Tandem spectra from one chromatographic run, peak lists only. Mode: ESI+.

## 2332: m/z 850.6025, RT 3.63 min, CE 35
(850.5950,100)
(509.3828,31)
(507.3675,63)
(491.3707,36)
(375.3393,27)
(375.1674,26)
(284.0308,30)
(236.8419,25)
(208.8242,33)
(184.0731,40)
(140.8927,20)
(133.0859,33)
(131.0044,20)
(127.9084,18)
(109.1010,31)
(107.0852,21)
(95.0856,24)
(93.0699,20)
(89.0595,34)

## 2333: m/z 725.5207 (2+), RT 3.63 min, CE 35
(1256.8965,10)
(1213.8745,12)
(1008.9219,9)
(944.3210,11)
(725.5192,15)
(668.2327,9)
(425.2531,8)
(353.2150,10)
(309.1916,9)
(265.1657,9)
(264.4807,8)
(248.4016,8)
(221.1388,23)
(221.0112,8)
(177.1121,50)
(173.4650,42)
(173.4554,55)
(150.2227,7)
(134.0891,8)
(133.0858,100)

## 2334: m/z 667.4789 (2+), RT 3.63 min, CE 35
(1274.0410,13)
(872.5426,11)
(776.6432,12)
(680.5400,11)
(667.4736,16)
(659.4674,12)
(632.4976,16)
(587.4681,12)
(503.5502,11)
(357.3370,14)
(353.2186,17)
(313.3091,22)
(278.7411,9)
(243.1510,15)
(229.6514,11)
(199.1253,26)
(183.2215,10)
(177.1121,48)
(175.0958,9)
(173.4590,74)
(161.1176,10)
(147.3801,9)
(147.3700,13)
(147.3602,33)
(147.3500,13)
(147.3401,11)
(144.6734,9)
(133.0858,100)

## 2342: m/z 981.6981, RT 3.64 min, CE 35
(981.6978,100)
(883.5865,7)
(861.6063,8)
(828.3062,4)
(685.4685,6)
(671.4924,4)
(669.4736,6)
(600.5118,4)
(457.1448,4)
(450.0361,4)
(396.3642,4)
(253.9969,3)
(233.9259,4)
(233.0587,3)
(225.8624,4)
(160.0446,3)
(154.8682,3)
(124.9777,2)
(100.9857,2)

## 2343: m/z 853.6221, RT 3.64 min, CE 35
(633.2147,93)
(552.5733,100)
(242.2893,85)
(165.9619,75)
(134.1437,61)
(107.0855,51)
(98.1040,41)
(95.0853,85)

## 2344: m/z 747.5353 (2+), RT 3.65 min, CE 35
(1301.9320,8)
(1300.9247,7)
(1213.8766,7)
(1212.8818,9)
(1125.8291,6)
(1124.8094,8)
(1036.7632,7)
(1005.6212,7)
(960.5959,7)
(916.5685,8)
(739.5200,9)
(696.4359,6)
(397.2427,9)
(385.3686,9)
(353.2182,9)
(341.3420,19)
(309.1905,7)
(283.1751,9)
(265.1645,10)
(251.6646,9)
(221.1383,30)
(199.1248,8)
(184.0732,15)
(177.1120,60)
(175.0962,10)
(173.4584,57)
(133.0858,100)
(131.0702,8)

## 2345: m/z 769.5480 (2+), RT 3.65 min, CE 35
(1345.9447,7)
(1301.9265,6)
(1300.9268,5)
(1213.8785,5)
(1169.8403,9)
(1136.6946,6)
(1048.6490,7)
(1004.6230,6)
(960.5972,5)
(916.5672,8)
(828.5159,6)
(769.5412,19)
(761.5348,11)
(761.0302,7)
(385.3681,8)
(353.2166,6)
(341.3415,12)
(309.1906,8)
(265.1653,7)
(221.1384,26)
(207.6385,6)
(199.1253,12)
(177.1120,50)
(173.4647,10)
(173.4551,11)
(147.3598,11)
(133.0858,100)
(131.0702,10)

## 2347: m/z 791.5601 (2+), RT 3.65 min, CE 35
(1286.3452,7)
(791.5646,31)
(678.8568,6)
(644.7527,6)
(629.7962,7)
(590.3292,6)
(564.3481,7)
(412.7223,6)
(341.3427,7)
(265.1653,6)
(244.4788,6)
(244.1023,7)
(221.1390,10)
(209.0109,5)
(185.9851,6)
(184.0809,5)
(184.0731,33)
(178.8947,5)
(177.1120,26)
(173.4600,100)
(159.2143,5)
(155.4590,5)
(134.0893,5)
(133.0858,50)

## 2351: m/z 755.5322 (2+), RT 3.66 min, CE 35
(1426.5304,9)
(1288.0216,9)
(1184.8409,11)
(1136.7024,9)
(647.7592,8)
(561.7863,9)
(550.5907,8)
(397.2432,12)
(324.5963,9)
(313.3105,18)
(309.1919,11)
(308.1584,8)
(304.3597,8)
(265.1646,11)
(251.6655,9)
(221.1383,31)
(199.1255,9)
(184.0733,11)
(177.1121,53)
(173.4619,49)
(147.3857,9)
(147.3763,9)
(147.3671,13)
(147.3569,23)
(147.3468,11)
(147.3366,11)
(133.0858,100)
(131.0699,11)

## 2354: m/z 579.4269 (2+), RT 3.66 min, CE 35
(1009.7388,7)
(965.7192,7)
(921.6902,7)
(832.6395,6)
(811.4885,9)
(784.4857,6)
(767.4626,8)
(723.4391,8)
(696.4399,7)
(679.4093,7)
(652.4125,8)
(635.3846,9)
(591.3603,7)
(571.4150,8)
(570.9101,7)
(357.3363,8)
(313.3102,19)
(309.1916,7)
(265.1642,7)
(221.1380,25)
(199.1252,20)
(177.1120,58)
(173.4631,32)
(173.4540,10)
(134.0890,11)
(133.0857,100)
(131.0700,7)
(117.0908,12)

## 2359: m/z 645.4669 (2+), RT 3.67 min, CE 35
(1147.8077,12)
(1142.8199,14)
(1015.2510,9)
(961.5956,10)
(823.5800,11)
(752.5557,8)
(697.1062,9)
(525.3339,9)
(467.3734,9)
(453.0632,9)
(353.2185,10)
(342.2785,9)
(341.3069,8)
(335.2186,9)
(318.8239,8)
(223.2336,9)
(221.1381,32)
(207.6377,7)
(199.1246,11)
(198.1954,7)
(177.1120,46)
(173.4634,62)
(173.4539,26)
(145.1895,8)
(139.5935,7)
(134.0891,12)
(133.0856,100)
(130.8315,7)

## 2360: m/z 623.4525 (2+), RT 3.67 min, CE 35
(817.6229,12)
(652.0292,15)
(574.7443,11)
(367.2253,11)
(357.3374,10)
(356.3479,11)
(350.1635,10)
(347.4075,11)
(318.9675,10)
(221.1385,17)
(177.1118,30)
(173.4577,100)
(173.4085,9)
(173.0528,12)
(151.9483,8)
(151.4402,9)
(134.1039,12)
(134.0893,8)
(133.7998,6)
(133.0857,78)
(119.3349,6)
(117.0907,10)
(116.5753,7)

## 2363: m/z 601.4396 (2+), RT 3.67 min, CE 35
(663.0416,11)
(645.7632,12)
(593.4259,16)
(428.8096,11)
(421.2287,11)
(324.1073,11)
(242.8697,9)
(221.6393,12)
(221.1376,18)
(199.6257,10)
(179.6147,9)
(178.1155,11)
(177.1120,38)
(173.4624,68)
(155.0986,10)
(147.3773,10)
(147.3681,14)
(147.3578,36)
(147.3479,13)
(147.3384,10)
(134.0890,16)
(133.0858,100)
(131.0697,10)
(121.8248,7)
(117.0911,8)
(113.8419,6)

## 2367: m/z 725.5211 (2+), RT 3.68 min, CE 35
(1257.9026,6)
(1174.1594,7)
(1125.8330,6)
(1124.8185,11)
(1080.7917,7)
(1037.7825,7)
(960.5887,8)
(916.5699,7)
(872.5436,12)
(725.5209,15)
(718.0152,6)
(717.5057,8)
(385.3681,12)
(353.2160,10)
(341.3428,16)
(309.1900,8)
(283.1738,7)
(265.1645,14)
(243.1517,10)
(221.1381,16)
(199.1249,9)
(177.1121,43)
(173.4648,26)
(173.4551,30)
(161.1170,8)
(134.0892,7)
(133.0858,100)
(131.0701,8)

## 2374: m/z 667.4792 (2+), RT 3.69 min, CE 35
(947.9142,23)
(783.3239,23)
(733.5649,22)
(658.9656,26)
(409.2466,24)
(333.0622,18)
(309.1905,24)
(283.1768,25)
(251.6630,21)
(240.9720,21)
(229.6513,23)
(221.6405,18)
(221.1391,24)
(199.1251,31)
(180.8369,17)
(177.1120,57)
(173.4635,94)
(173.4540,47)
(171.6462,18)
(147.4613,16)
(133.0857,100)
(132.5825,14)
(124.2686,15)
(120.7307,14)

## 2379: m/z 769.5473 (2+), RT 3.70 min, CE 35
(1256.8933,8)
(1213.8887,8)
(1180.7146,7)
(1124.8229,8)
(1037.7784,6)
(1020.1573,8)
(820.9501,6)
(769.5383,24)
(761.5337,9)
(687.8907,6)
(385.3692,9)
(377.8078,6)
(341.3415,13)
(336.5659,5)
(327.2017,5)
(309.1904,12)
(291.6855,6)
(283.1759,6)
(265.1644,8)
(222.7812,6)
(221.1383,15)
(199.1250,12)
(177.1121,39)
(175.0965,6)
(173.4615,56)
(161.1171,7)
(133.0858,100)
(131.0704,9)

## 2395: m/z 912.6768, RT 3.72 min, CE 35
(859.6238,97)
(828.1537,100)
(686.1865,85)
(561.1689,97)
(327.1790,93)
(298.0945,88)
(185.7740,65)
(129.9081,71)
(123.1167,63)
(121.1012,69)
(111.9126,49)
(103.0163,50)
(95.0852,60)

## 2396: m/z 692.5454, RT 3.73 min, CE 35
(637.1555,18)
(629.4779,36)
(543.5224,22)
(514.5869,18)
(402.2229,17)
(290.1773,21)
(196.1694,19)
(192.8234,20)
(184.0733,100)
(89.0597,28)

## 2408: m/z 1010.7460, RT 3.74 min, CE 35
(979.0200,62)
(805.0059,58)
(771.6105,81)
(686.5161,54)
(657.1998,61)
(617.5106,71)
(614.0690,57)
(599.5041,100)
(507.3686,63)
(296.2103,57)
(293.2104,77)
(288.1961,48)
(268.7264,47)
(163.1118,47)
(151.1113,43)
(142.8759,38)
(135.1168,58)
(133.0857,71)
(119.0855,68)
(109.1008,40)
(107.0852,50)
(105.0697,46)
(99.9717,30)

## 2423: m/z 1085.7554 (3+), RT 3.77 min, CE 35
(1845.1914,1)
(1441.8445,1)
(1085.7523,100)
(1017.7151,1)
(760.7524,1)
(545.3876,1)
(254.5567,1)
(233.0966,1)
(209.3862,1)
(195.1264,1)
(173.4640,5)
(173.4545,3)

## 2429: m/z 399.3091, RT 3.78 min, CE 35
(399.3084,100)
(300.8343,2)
(296.2949,1)
(153.1162,1)
(99.0827,1)

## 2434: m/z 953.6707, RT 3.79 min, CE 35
(953.6737,100)
(802.8177,1)
(639.9630,1)
(593.6646,1)
(588.4737,1)
(268.8082,1)
(248.9012,1)
(222.0405,1)
(177.1121,1)
(171.1275,1)
(133.1011,1)
(133.0859,1)
(105.9666,2)
(105.9621,1)

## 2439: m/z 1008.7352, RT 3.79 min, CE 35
(935.3480,89)
(277.2155,81)
(198.9113,61)
(147.1169,84)
(144.1280,58)
(135.1169,64)
(134.1536,57)
(133.0857,100)
(124.0480,56)
(109.1010,95)
(107.0855,70)
(99.0803,61)

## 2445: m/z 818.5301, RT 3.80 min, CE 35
(818.5247,76)
(800.5748,10)
(782.5657,3)
(678.4685,4)
(646.4728,2)
(630.4758,4)
(562.3437,3)
(561.3417,2)
(544.3306,1)
(506.3526,1)
(431.4387,1)
(318.2130,1)
(227.1283,1)
(185.0769,1)
(185.0417,1)
(184.0733,100)
(133.0859,2)
(124.9998,6)
(109.1010,1)
(98.9841,1)
(90.9558,2)
(90.9524,2)
(90.9494,1)
(90.9463,1)
(89.0595,1)

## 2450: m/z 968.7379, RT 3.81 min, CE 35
(968.7312,100)
(780.3328,23)
(670.4731,24)
(607.1175,26)
(543.0150,22)
(467.3735,26)
(293.2112,35)
(279.2320,23)
(278.9732,20)
(273.0308,28)
(265.1375,20)
(252.2592,22)
(177.1126,37)
(139.1114,20)
(135.1167,25)
(133.0857,59)
(132.1028,18)
(128.1199,15)
(121.1011,20)
(109.1011,22)
(107.0855,15)
(105.0700,25)
(103.9304,16)

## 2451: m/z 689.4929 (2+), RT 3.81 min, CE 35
(691.5091,100)
(575.3923,3)
(519.3662,1)
(435.2363,2)
(409.2562,2)
(353.2302,4)
(184.0732,6)
(173.4584,5)

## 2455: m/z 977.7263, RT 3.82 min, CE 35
(977.7242,100)
(721.4858,12)
(647.4857,14)
(353.2301,4)

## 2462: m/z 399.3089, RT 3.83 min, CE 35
(399.3085,100)
(390.0119,1)
(355.9063,1)
(300.8357,1)
(296.2949,1)
(159.0168,1)
(130.0567,1)
(85.1010,1)

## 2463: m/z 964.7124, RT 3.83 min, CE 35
(913.6826,55)
(864.4608,47)
(619.4582,93)
(601.4438,52)
(587.4661,85)
(507.4069,52)
(476.2950,49)
(465.3586,68)
(459.9875,43)
(309.0567,43)
(293.2106,86)
(291.1942,100)
(273.1850,63)
(271.1674,43)
(163.1108,37)
(135.0802,36)
(133.0860,68)
(120.9882,27)
(119.0854,33)
(109.1011,37)

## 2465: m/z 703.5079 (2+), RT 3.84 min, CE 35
(705.5256,100)
(533.3810,2)
(451.3043,2)
(423.2728,1)
(395.2775,3)
(367.2464,2)
(173.4588,2)
(133.0857,1)

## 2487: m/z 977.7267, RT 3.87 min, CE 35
(977.7243,100)
(721.4861,13)
(647.4858,15)
(353.2303,5)
(109.1010,1)

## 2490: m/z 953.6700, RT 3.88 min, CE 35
(953.6736,100)
(699.4416,1)
(597.5950,1)
(526.4012,1)
(472.3886,1)
(406.1568,1)
(276.7918,1)
(251.3130,1)
(182.1057,1)
(147.1167,1)
(133.0857,3)
(117.9203,1)
(110.9949,1)
(105.9663,2)
(105.9621,2)
(97.1012,1)

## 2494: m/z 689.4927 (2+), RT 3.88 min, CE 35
(691.5115,100)
(673.5002,1)
(561.3752,2)
(409.2563,1)
(353.2303,3)
(173.4644,1)
(173.4551,1)

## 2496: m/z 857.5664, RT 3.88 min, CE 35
(857.5756,100)
(854.5516,7)
(839.5722,7)
(614.9575,7)
(494.3918,7)
(406.4581,5)
(384.7202,5)
(308.9601,6)
(268.7854,6)
(267.1570,6)
(227.1275,7)
(221.1385,7)
(177.1119,7)
(163.1107,5)
(133.0858,14)
(111.1168,4)
(109.1009,4)
(97.1012,5)
(95.0854,4)

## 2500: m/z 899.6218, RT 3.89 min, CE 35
(899.6160,100)
(617.3705,5)
(613.4050,4)
(410.8929,4)
(171.0253,3)
(109.1008,4)
(99.9602,2)
(95.0855,5)
(94.9392,2)
(93.0700,3)
(93.0098,2)

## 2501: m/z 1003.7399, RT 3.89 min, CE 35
(1003.7407,100)
(721.4860,12)
(673.5014,15)
(548.1402,1)
(353.2302,5)

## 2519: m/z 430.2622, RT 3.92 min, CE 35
(430.2639,7)
(358.3087,100)
(307.7682,4)
(294.8790,6)
(267.0418,5)
(200.9728,4)
(188.1551,5)
(170.8201,5)
(168.9782,5)
(164.9204,6)
(90.0133,4)
(87.0440,5)

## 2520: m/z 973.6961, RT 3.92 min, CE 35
(973.6982,100)
(885.6055,4)
(741.3652,2)
(717.4594,9)
(647.4898,4)
(646.4788,2)
(645.4753,4)
(468.3762,3)
(467.3754,6)
(423.2736,2)
(383.2439,4)
(287.2938,2)
(279.2916,2)
(277.2184,2)
(257.9286,2)
(247.9383,2)
(205.9211,2)
(128.9161,2)
(109.1012,2)
(97.0970,1)

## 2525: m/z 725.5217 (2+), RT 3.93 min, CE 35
(1086.8276,14)
(725.5231,16)
(613.7918,12)
(361.6936,12)
(341.3415,20)
(284.4248,11)
(277.9779,11)
(221.1386,18)
(211.2574,12)
(206.4121,10)
(194.3371,11)
(190.6570,11)
(177.6138,12)
(177.1120,54)
(173.4653,50)
(173.4558,92)
(138.8916,9)
(135.5256,9)
(133.0858,100)

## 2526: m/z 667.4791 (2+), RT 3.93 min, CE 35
(1289.2843,11)
(737.2019,9)
(680.3498,8)
(633.5125,10)
(615.4979,32)
(615.0751,10)
(493.3935,9)
(492.3752,11)
(437.3624,11)
(395.2418,10)
(369.2289,13)
(357.3380,7)
(351.2535,12)
(339.2907,10)
(338.6207,8)
(338.5851,8)
(313.6554,8)
(313.3088,13)
(309.1900,8)
(228.4026,8)
(227.1277,21)
(193.9797,9)
(186.0157,8)
(179.1875,9)
(177.1120,21)
(173.4602,100)
(166.4639,7)
(133.0857,39)

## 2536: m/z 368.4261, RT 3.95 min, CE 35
(368.4259,100)
(85.1011,1)
(81.0698,1)
(71.0854,1)

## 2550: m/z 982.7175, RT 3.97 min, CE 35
(610.9432,59)
(571.4750,74)
(556.9164,62)
(526.5214,58)
(315.1905,55)
(307.0979,62)
(277.2160,62)
(151.1117,63)
(133.1007,47)
(133.0856,97)
(121.1009,52)
(109.1011,100)
(106.8576,37)
(106.8485,36)

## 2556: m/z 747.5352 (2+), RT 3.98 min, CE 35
(1475.8214,8)
(1300.9351,7)
(1257.8955,9)
(1256.8970,8)
(1004.6190,10)
(984.8796,7)
(960.5931,9)
(916.5591,10)
(855.5142,7)
(747.5429,42)
(739.5231,22)
(687.4797,10)
(594.8113,7)
(515.3691,6)
(341.3411,13)
(309.1931,6)
(283.1762,9)
(243.1512,8)
(229.6514,13)
(221.1385,19)
(199.1251,16)
(184.0731,15)
(177.1121,58)
(175.0959,8)
(173.4621,69)
(173.4528,10)
(134.0894,10)
(133.0857,100)

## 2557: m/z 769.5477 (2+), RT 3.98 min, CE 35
(1509.4257,12)
(1218.7617,13)
(777.9840,10)
(769.5435,13)
(545.3124,10)
(493.3893,12)
(416.6667,9)
(383.2428,19)
(366.8007,11)
(341.3416,11)
(221.1380,10)
(199.1248,12)
(177.1119,43)
(175.0964,10)
(173.4626,60)
(158.4589,8)
(147.3875,8)
(147.3782,13)
(147.3685,11)
(147.3578,33)
(147.3488,16)
(147.3383,14)
(147.3290,12)
(146.6882,8)
(133.0857,100)

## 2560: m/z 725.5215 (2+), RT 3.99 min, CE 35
(341.3420,11)
(315.7985,8)
(288.7256,8)
(243.7030,7)
(231.1376,7)
(225.2144,8)
(221.1383,12)
(196.4955,7)
(187.6456,7)
(177.1120,30)
(173.4598,100)
(165.3523,6)
(149.2560,6)
(133.0858,66)

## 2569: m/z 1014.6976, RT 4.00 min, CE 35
(1014.6973,100)
(505.7032,5)
(446.9709,7)
(337.0054,6)
(234.2186,5)
(228.8179,5)
(204.1725,5)
(192.9659,5)
(148.1100,4)
(140.0854,5)
(139.1354,4)
(111.0475,3)

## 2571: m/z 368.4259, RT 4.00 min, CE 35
(368.4258,100)
(173.4653,1)
(173.4558,2)
(85.1009,1)
(71.0854,1)

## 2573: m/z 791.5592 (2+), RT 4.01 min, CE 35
(1391.4951,10)
(1224.7286,8)
(745.5923,9)
(713.3695,8)
(626.8254,12)
(550.2751,8)
(516.7861,9)
(416.6068,8)
(341.3417,10)
(338.3156,7)
(309.1907,10)
(282.2511,7)
(265.1647,9)
(246.3636,8)
(236.7476,7)
(227.3901,8)
(221.1384,11)
(199.0171,7)
(187.0045,7)
(184.0735,29)
(182.0562,8)
(180.9205,7)
(177.1121,26)
(173.4624,100)
(173.4529,20)
(159.3176,7)
(157.1348,7)
(133.0858,52)

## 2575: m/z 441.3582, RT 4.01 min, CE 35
(441.3557,100)
(358.0183,11)
(336.3257,11)
(320.3099,9)
(229.0822,9)
(163.1812,10)
(139.0309,11)
(130.0861,10)
(89.0597,18)
(85.1012,9)

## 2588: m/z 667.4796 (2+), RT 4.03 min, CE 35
(1141.8262,5)
(1097.7944,5)
(1009.7466,8)
(659.4672,7)
(633.5089,31)
(615.4987,100)
(605.4776,12)
(517.4266,8)
(509.3846,11)
(493.3898,11)
(479.3743,11)
(437.3632,19)
(369.2269,8)
(353.2684,6)
(351.2534,33)
(339.2897,31)
(313.3097,7)
(283.1754,5)
(277.2160,14)
(227.1277,78)
(221.1381,6)
(199.1255,6)
(177.1120,23)
(173.4599,23)
(171.1013,5)
(151.1116,5)
(147.3561,10)
(133.0857,55)

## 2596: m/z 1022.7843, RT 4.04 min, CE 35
(568.0792,97)
(554.6222,100)
(532.6246,88)
(492.1141,100)
(469.0431,80)
(301.3729,96)
(214.7536,76)
(190.8304,72)
(136.0900,70)
(135.9915,57)
(115.8803,51)

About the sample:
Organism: Homo sapiens
Mass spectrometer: Obitrap ID-X Tribrid
Method: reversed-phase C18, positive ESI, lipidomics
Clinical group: deceased body donor
Decomposition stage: Fresh
Time: 2-10 days (fresh, pre-placement)
Material: tibial bone
Study: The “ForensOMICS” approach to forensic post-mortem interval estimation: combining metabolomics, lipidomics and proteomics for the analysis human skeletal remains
